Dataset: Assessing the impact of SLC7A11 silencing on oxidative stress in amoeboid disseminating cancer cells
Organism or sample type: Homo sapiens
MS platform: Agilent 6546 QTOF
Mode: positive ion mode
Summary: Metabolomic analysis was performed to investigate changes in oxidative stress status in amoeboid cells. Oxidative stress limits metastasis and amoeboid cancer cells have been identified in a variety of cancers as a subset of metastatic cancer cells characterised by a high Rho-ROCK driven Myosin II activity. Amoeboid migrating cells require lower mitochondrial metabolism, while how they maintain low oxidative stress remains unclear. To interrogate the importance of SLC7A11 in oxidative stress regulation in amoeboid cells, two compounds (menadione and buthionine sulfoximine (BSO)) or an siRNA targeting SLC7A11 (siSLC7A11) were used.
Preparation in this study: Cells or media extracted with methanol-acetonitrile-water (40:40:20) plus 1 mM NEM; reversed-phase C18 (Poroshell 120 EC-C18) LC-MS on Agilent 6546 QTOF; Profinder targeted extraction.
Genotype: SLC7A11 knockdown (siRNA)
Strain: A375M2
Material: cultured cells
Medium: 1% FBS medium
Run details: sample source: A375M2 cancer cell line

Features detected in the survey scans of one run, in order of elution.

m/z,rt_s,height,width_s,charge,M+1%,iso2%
1169.701,771,5.1e3,7,-,-,-
1022.743,772,1.1e4,13,-,-,-
257.123,772,1.1e4,5,-,-,-
1155.598,772,7.8e3,17,-,-,-
1022.539,772,7.4e3,47,-,-,-
280.133,772,7.2e3,4,-,-,-
1037.142,772,5.3e3,12,-,-,-
1299.670,772,4.7e3,23,-,-,-
296.157,773,1.1e4,5,-,-,-
318.139,773,8.4e3,5,-,-,-
1299.920,773,5.7e3,13,2,101,-
196.914,774,9.0e3,9,-,-,-
283.111,774,7.8e3,8,-,-,-
1460.180,774,7.0e3,23,-,-,-
1300.169,775,7.5e3,23,-,-,-
1277.801,775,7.4e3,10,-,-,-
1278.144,775,5.6e3,10,-,-,-
1293.275,776,4.7e3,6,-,-,-
1022.435,777,9.2e3,10,-,-,-
1022.445,777,6.4e3,9,-,-,-
1070.032,777,5.8e3,6,-,-,-
1222.740,777,5.8e3,7,-,-,-
418.873,777,5.7e3,24,-,-,-
1425.709,777,5.6e3,6,-,-,-
1426.041,777,5.0e3,8,-,-,-
1225.462,777,4.7e3,6,-,-,-
1222.187,778,1.5e4,6,-,-,-
1222.328,778,1.3e4,6,-,-,-
1069.665,778,1.1e4,5,-,-,-
1069.788,778,1.0e4,7,-,-,-
1222.049,778,9.0e3,6,-,-,-
1069.535,778,8.6e3,6,2,68,-
1222.609,778,8.3e3,6,-,-,-
1221.887,778,6.7e3,6,-,-,-
1277.519,778,6.3e3,10,2,93,-
1425.547,778,6.1e3,4,-,-,-
581.166,779,1.1e4,9,-,-,-
1069.413,779,1.1e4,5,2,74,-
1222.467,779,1.0e4,9,-,-,-
1069.549,779,8.0e3,7,2,73,-
1222.625,779,7.7e3,9,-,-,-
1222.758,779,7.2e3,7,-,-,-
1425.880,779,7.1e3,5,-,-,-
285.323,779,6.4e3,4,-,-,-
1277.686,779,4.8e3,10,3,122,-
1222.033,780,8.7e3,8,-,-,-
1222.206,780,5.5e3,7,-,-,-
295.148,781,4.8e3,16,-,-,-
1277.669,783,9.2e3,25,-,-,-
626.763,783,5.7e3,91,-,-,-
1022.844,785,4.9e3,14,-,-,-
733.313,785,4.9e3,4,-,-,-
523.174,786,1.7e4,8,1,39,-
483.182,786,1.1e4,5,-,-,-
501.192,786,5.5e3,6,-,-,-
403.225,786,5.4e3,5,-,-,-
287.303,787,1.4e4,6,-,-,-
356.359,787,9.8e3,6,-,-,-
196.915,787,8.6e3,8,-,-,-
174.056,787,5.5e3,5,-,-,-
147.079,789,1.4e4,6,-,-,-
1136.131,789,5.5e3,9,-,-,-
320.849,789,4.7e3,105,-,-,-
447.251,790,4.8e3,4,-,-,-
396.881,790,4.8e3,4,-,-,-
1136.486,791,6.1e3,30,-,-,-
1277.676,792,5.0e3,30,2,119,-
396.895,793,6.5e3,15,-,-,-
1022.442,793,5.8e3,8,-,-,-
346.255,794,1.3e4,5,-,-,-
313.195,794,1.1e4,5,-,-,-
389.247,795,1.5e4,16,-,-,-
1277.792,795,6.3e3,15,-,-,-
1135.815,796,6.1e3,13,-,-,-
109.941,796,4.9e3,90,-,-,-
372.867,797,5.5e3,54,-,-,-
252.863,797,5.2e3,111,-,-,-
1278.151,798,5.5e3,7,-,-,-
192.100,798,5.5e3,4,-,-,-
301.113,799,1.0e4,5,-,-,-
386.370,799,7.1e3,7,-,-,-
190.084,799,5.4e3,4,-,-,-
1135.692,799,4.8e3,25,-,-,-
372.148,800,9.4e3,9,-,-,-
1136.157,800,5.6e3,24,-,-,-
610.802,801,7.0e3,41,-,-,-
1278.053,801,5.8e3,16,-,-,-
929.581,801,4.7e3,15,-,-,-
475.320,803,5.4e3,99,-,-,-
1022.341,803,5.2e3,6,-,-,-
654.762,803,4.8e3,47,-,-,-
239.965,804,6.8e3,195,-,-,-
246.240,804,6.6e3,4,-,-,-
338.154,805,1.2e4,5,-,-,-
353.312,805,8.6e3,4,-,-,-
221.188,805,7.3e3,13,-,-,-
298.868,807,1.3e4,189,-,-,-
462.838,807,5.5e3,42,-,-,-
1135.822,807,4.7e3,35,-,-,-
289.119,808,1.8e4,6,-,-,-
240.266,809,1.1e4,6,-,-,-
1136.047,809,4.9e3,31,-,-,-
226.251,810,1.3e4,6,-,-,-
218.909,810,5.2e3,81,-,-,-
296.292,811,1.4e4,8,-,-,-
306.178,812,1.8e4,6,-,-,-
633.331,812,1.5e4,4,-,-,-
344.134,812,1.2e4,6,-,-,-
340.318,812,1.2e4,7,-,-,-
339.333,812,9.8e3,8,-,-,-
117.930,812,9.5e3,131,-,-,-
379.326,812,6.0e3,7,-,-,-
143.116,812,5.2e3,4,-,-,-
190.084,813,1.4e4,5,-,-,-
1278.305,813,5.5e3,9,-,-,-
310.307,813,5.2e3,8,-,-,-
394.848,813,4.7e3,57,-,-,-
315.175,814,8.0e3,12,-,-,-
654.765,815,4.9e3,161,-,-,-
396.884,815,4.9e3,13,-,-,-
357.084,816,1.5e4,5,-,-,-
196.915,816,9.2e3,22,-,-,-
236.908,816,5.2e3,19,-,-,-
176.069,817,5.5e3,4,-,-,-
301.319,818,6.9e3,8,-,-,-
304.297,818,5.0e3,17,-,-,-
507.147,819,2.2e4,6,1,33,-
341.349,819,2.1e4,8,1,26,-
251.101,819,9.2e3,5,-,-,-
375.166,820,9.4e3,5,-,-,-
461.267,820,6.8e3,15,-,-,-
320.158,821,6.8e3,5,-,-,-
493.012,821,6.6e3,5,-,-,-
118.946,821,5.3e3,80,-,-,-
376.146,823,6.7e3,4,-,-,-
456.823,825,9.1e3,150,-,-,-
396.885,825,5.0e3,31,-,-,-
333.248,826,2.4e4,6,-,-,-
218.887,826,8.8e3,172,-,-,-
311.266,826,6.0e3,4,-,-,-
285.324,827,5.5e3,9,-,-,-
102.942,828,4.7e3,108,-,-,-
1135.926,828,4.6e3,39,-,-,-
503.277,829,5.4e3,9,-,-,-
450.807,832,8.3e3,193,-,-,-
226.178,832,6.5e3,4,-,-,-
136.930,837,6.8e3,103,-,-,-
126.935,837,6.7e3,114,-,-,-
471.215,838,1.5e4,10,1,26,-
1209.022,838,9.1e3,8,-,-,-
1208.885,838,7.3e3,7,-,-,-
471.179,839,1.3e4,6,1,35,-
1208.874,839,7.6e3,6,-,-,-
1208.588,839,7.3e3,11,-,-,-
1208.440,839,6.2e3,8,-,-,-
1208.731,840,1.0e4,7,-,-,-
1410.031,840,4.8e3,7,-,-,-
610.802,841,5.7e3,119,-,-,-
196.915,842,8.5e3,21,-,-,-
566.841,842,5.4e3,72,-,-,-
420.207,843,1.2e4,6,1,20,-
186.220,845,1.3e4,7,-,-,-
221.188,846,6.1e3,22,-,-,-
263.123,847,1.2e4,6,-,-,-
594.837,847,4.7e3,83,-,-,-
434.841,848,1.4e4,239,-,-,-
341.154,848,7.7e3,14,-,-,-
626.768,849,5.3e3,101,-,-,-
247.203,851,5.3e3,12,-,-,-
447.289,852,1.8e4,13,1,27,-
609.347,852,4.7e3,8,-,-,-
295.149,853,5.8e3,11,-,-,-
396.893,856,5.9e3,15,-,-,-
289.138,857,6.0e3,8,-,-,-
490.294,858,4.8e3,11,-,-,-
235.204,858,4.8e3,14,-,-,-
402.127,860,5.6e3,4,-,-,-
536.279,861,2.0e4,5,1,37,-
424.108,861,1.5e4,6,1,29,-
514.297,861,1.4e4,5,1,36,-
462.839,861,5.2e3,64,-,-,-
267.118,862,7.6e3,5,-,-,-
444.354,863,1.6e4,6,1,34,-
589.449,864,1.4e4,6,1,33,-
360.271,865,1.4e4,5,-,-,-
355.329,866,9.8e3,6,-,-,-
588.821,866,6.4e3,81,-,-,-
300.082,866,6.4e3,6,-,-,-
345.309,867,1.7e4,5,-,-,-
196.915,867,8.3e3,20,-,-,-
348.184,867,5.8e3,4,-,-,-
118.946,867,5.2e3,18,-,-,-
349.179,867,5.0e3,45,-,-,-
467.392,868,9.0e3,5,1,36,-
235.128,868,6.4e3,13,-,-,-
270.277,869,4.9e3,4,-,-,-
332.597,871,2.1e4,5,2,38,-
664.195,871,1.1e4,5,1,41,-
710.193,871,9.4e3,6,1,41,-
643.266,871,8.1e3,5,-,-,-
846.164,871,7.9e3,5,-,-,-
323.592,871,7.6e3,5,-,-,-
481.167,871,6.8e3,5,-,-,-
824.176,871,5.5e3,5,-,-,-
716.206,871,5.3e3,5,-,-,-
321.144,872,1.5e4,5,-,-,-
336.175,872,9.3e3,6,-,-,-
840.149,872,8.7e3,6,1,58,-
553.363,872,5.2e3,16,-,-,-
281.097,874,5.1e3,7,-,-,-
496.336,875,2.5e4,49,1,34,-
337.196,876,9.6e3,7,-,-,-
632.783,876,5.8e3,202,-,-,-
299.108,877,5.1e3,7,-,-,-
226.251,878,9.1e3,5,-,-,-
282.890,878,6.7e3,174,-,-,-
318.298,878,5.7e3,4,-,-,-
501.193,878,5.4e3,5,-,-,-
183.111,878,5.2e3,6,-,-,-
311.189,878,5.1e3,24,-,-,-
267.081,879,6.0e3,6,-,-,-
373.216,880,6.0e3,15,-,-,-
213.144,881,1.2e4,6,-,-,-
491.127,881,6.7e3,5,-,-,-
518.317,883,1.4e4,49,1,42,-
320.850,883,4.7e3,67,-,-,-
212.116,884,1.1e4,6,-,-,-
440.858,885,6.3e3,275,-,-,-
119.084,886,1.3e4,5,-,-,-
366.140,886,5.0e3,5,-,-,-
191.105,887,1.3e4,5,-,-,-
418.876,887,6.7e3,236,-,-,-
172.168,887,5.9e3,5,-,-,-
271.272,892,1.4e4,7,-,-,-
355.329,892,8.2e3,6,-,-,-
211.142,894,1.1e4,5,-,-,-
279.154,894,8.3e3,9,-,-,-
453.207,895,5.7e3,6,-,-,-
394.851,895,5.4e3,124,-,-,-
313.355,896,2.0e4,8,1,21,-
301.282,896,1.2e4,6,-,-,-
285.287,896,7.9e3,9,-,-,-
240.230,897,1.0e4,6,-,-,-
110.008,897,5.3e3,219,-,-,-
320.329,897,4.7e3,8,-,-,-
340.280,899,1.2e4,5,-,-,-
295.066,899,1.0e4,6,-,-,-
230.246,899,9.0e3,6,-,-,-
240.134,900,1.1e4,5,1,20,-
218.152,900,9.4e3,6,-,-,-
539.149,901,1.7e4,5,-,-,-
501.194,901,5.7e3,4,-,-,-
399.211,901,5.2e3,9,-,-,-
255.112,902,5.5e3,8,-,-,-
120.044,903,7.6e3,6,-,-,-
431.196,903,5.9e3,6,-,-,-
362.324,904,1.5e4,6,-,-,-
261.107,904,1.3e4,8,-,-,-
384.305,904,9.5e3,5,-,-,-
186.220,905,9.5e3,6,-,-,-
258.880,905,9.4e3,232,-,-,-
252.267,906,6.9e3,8,-,-,-
268.298,906,5.2e3,7,-,-,-
266.282,906,5.1e3,9,-,-,-
519.312,906,4.9e3,28,-,-,-
326.314,907,7.6e3,5,-,-,-
269.294,907,5.1e3,7,-,-,-
283.308,907,4.9e3,7,-,-,-
331.247,909,2.1e4,4,1,18,-
397.340,909,1.4e4,7,1,35,-
548.336,909,6.9e3,12,1,53,-
501.192,909,5.0e3,10,1,43,-
343.293,910,1.6e4,6,1,31,-
240.230,910,1.4e4,6,-,-,-
365.274,910,4.8e3,6,-,-,-
519.144,911,6.9e3,5,-,-,-
523.176,914,1.2e4,7,-,-,-
202.923,914,1.1e4,315,-,-,-
323.304,914,7.2e3,4,-,-,-
246.126,915,9.9e3,6,1,28,-
341.314,915,5.1e3,5,-,-,-
359.237,916,5.8e3,8,-,-,-
339.175,917,6.5e3,5,-,-,-
339.132,918,7.6e3,6,-,-,-
317.150,918,7.4e3,6,-,-,-
355.329,918,4.7e3,7,-,-,-
353.386,919,6.1e3,12,-,-,-
373.116,921,2.1e4,7,1,21,-
402.355,922,4.7e3,15,-,-,-
250.175,923,1.3e4,11,1,23,-
773.268,924,1.5e4,6,1,50,-
733.277,924,5.9e3,6,-,-,-
200.236,925,1.2e4,7,-,-,-
485.233,925,9.8e3,7,1,25,-
214.926,925,8.6e3,19,-,-,-
553.364,925,7.7e3,23,-,-,-
441.206,926,1.8e4,7,1,23,-
258.278,926,7.7e3,6,-,-,-
320.292,926,5.1e3,6,-,-,-
244.262,927,1.6e4,5,1,19,-
414.329,927,1.0e4,5,-,-,-
332.328,927,8.8e3,11,1,24,-
254.246,927,6.3e3,5,-,-,-
227.123,928,1.7e4,7,1,18,-
501.386,928,1.6e4,6,1,33,-
471.216,928,1.1e4,19,1,30,-
327.129,929,7.6e3,5,-,-,-
211.142,930,1.1e4,7,-,-,-
293.145,930,7.3e3,6,-,-,-
353.154,930,6.8e3,5,-,-,-
301.073,931,1.7e4,5,1,21,-
311.304,931,8.0e3,7,-,-,-
279.091,932,5.9e3,5,-,-,-
443.228,932,5.9e3,6,-,-,-
320.202,933,1.1e4,7,1,30,-
435.151,933,1.0e4,10,1,47,-
553.364,933,9.6e3,12,-,-,-
456.824,933,8.4e3,115,-,-,-
263.235,933,6.6e3,17,-,-,-
304.885,934,8.1e3,173,-,-,-
426.160,935,6.7e3,5,-,-,-
293.204,935,4.9e3,10,-,-,-
412.351,935,4.9e3,10,-,-,-
326.866,936,6.3e3,228,-,-,-
441.206,938,6.0e3,6,-,-,-
396.895,938,5.0e3,61,-,-,-
475.389,940,4.7e3,5,-,-,-
503.315,940,4.7e3,17,-,-,-
626.239,941,8.8e3,12,1,34,-
367.134,944,8.4e3,6,-,-,-
244.262,944,8.1e3,5,-,-,-
274.096,944,5.3e3,5,-,-,-
367.149,945,5.8e3,31,-,-,-
348.325,945,5.3e3,4,-,-,-
381.186,947,9.8e3,8,1,22,-
295.090,950,5.4e3,7,-,-,-
228.267,951,1.6e4,7,1,21,-
387.319,951,1.4e4,6,-,-,-
228.242,952,1.2e4,6,-,-,-
273.089,953,1.8e4,5,-,-,-
207.031,953,7.7e3,6,-,-,-
223.062,953,5.8e3,6,-,-,-
280.261,954,8.5e3,6,-,-,-
393.206,954,5.3e3,87,-,-,-
315.298,955,9.1e3,6,-,-,-
611.243,957,5.1e3,7,-,-,-
773.269,958,1.2e4,6,1,49,20
214.926,958,7.0e3,20,-,-,-
225.194,958,6.2e3,6,-,-,-
348.324,958,5.0e3,5,-,-,-
270.277,959,6.7e3,5,-,-,-
277.139,959,4.8e3,8,-,-,-
467.156,960,8.3e3,6,1,36,-
387.139,960,6.0e3,8,-,-,-
538.413,960,5.1e3,14,-,-,-
272.256,962,1.3e4,6,1,22,-
563.373,963,1.4e4,14,1,40,-
102.090,963,1.1e4,7,-,-,-
244.225,963,5.4e3,5,-,-,-
329.314,964,8.0e3,5,-,-,-
342.384,964,6.1e3,5,-,-,-
273.144,964,4.9e3,9,-,-,-
140.001,964,4.8e3,35,-,-,-
402.318,965,1.5e4,5,1,28,-
342.389,965,4.7e3,28,-,-,-
265.103,966,7.0e3,8,-,-,-
469.179,966,6.6e3,5,1,34,-
296.181,966,6.0e3,6,-,-,-
664.197,967,1.1e4,8,1,47,22
326.376,968,2.2e4,10,1,28,-
337.319,968,1.2e4,9,1,30,-
242.283,969,4.8e3,7,-,-,-
410.371,970,1.5e4,5,1,30,-
341.387,970,1.5e4,23,-,-,-
546.275,970,8.9e3,20,-,-,-
450.808,970,5.1e3,38,-,-,-
524.294,972,8.3e3,22,-,-,-
309.083,973,7.4e3,6,-,-,-
475.322,973,7.3e3,146,-,-,-
789.243,973,6.5e3,6,1,41,-
342.371,974,1.2e4,5,-,-,-
337.123,974,7.2e3,8,-,-,-
278.254,974,6.7e3,23,-,-,-
413.334,975,4.7e3,6,-,-,-
538.248,976,1.4e4,7,1,32,-
270.277,976,1.3e4,6,1,23,-
455.222,978,2.5e4,9,1,25,-
380.325,978,8.8e3,5,-,-,-
214.926,978,6.7e3,12,-,-,-
271.186,979,2.0e4,8,1,22,-
317.151,979,1.7e4,8,1,20,-
434.332,979,1.5e4,5,1,26,-
628.197,979,5.7e3,5,1,47,-
283.272,979,5.6e3,6,-,-,-
317.150,980,1.8e4,9,1,18,-
342.371,981,1.3e4,5,1,25,-
486.163,981,8.3e3,6,-,-,-
523.355,982,7.9e3,31,-,-,-
417.279,982,5.8e3,13,1,33,-
545.336,982,5.5e3,25,-,-,-
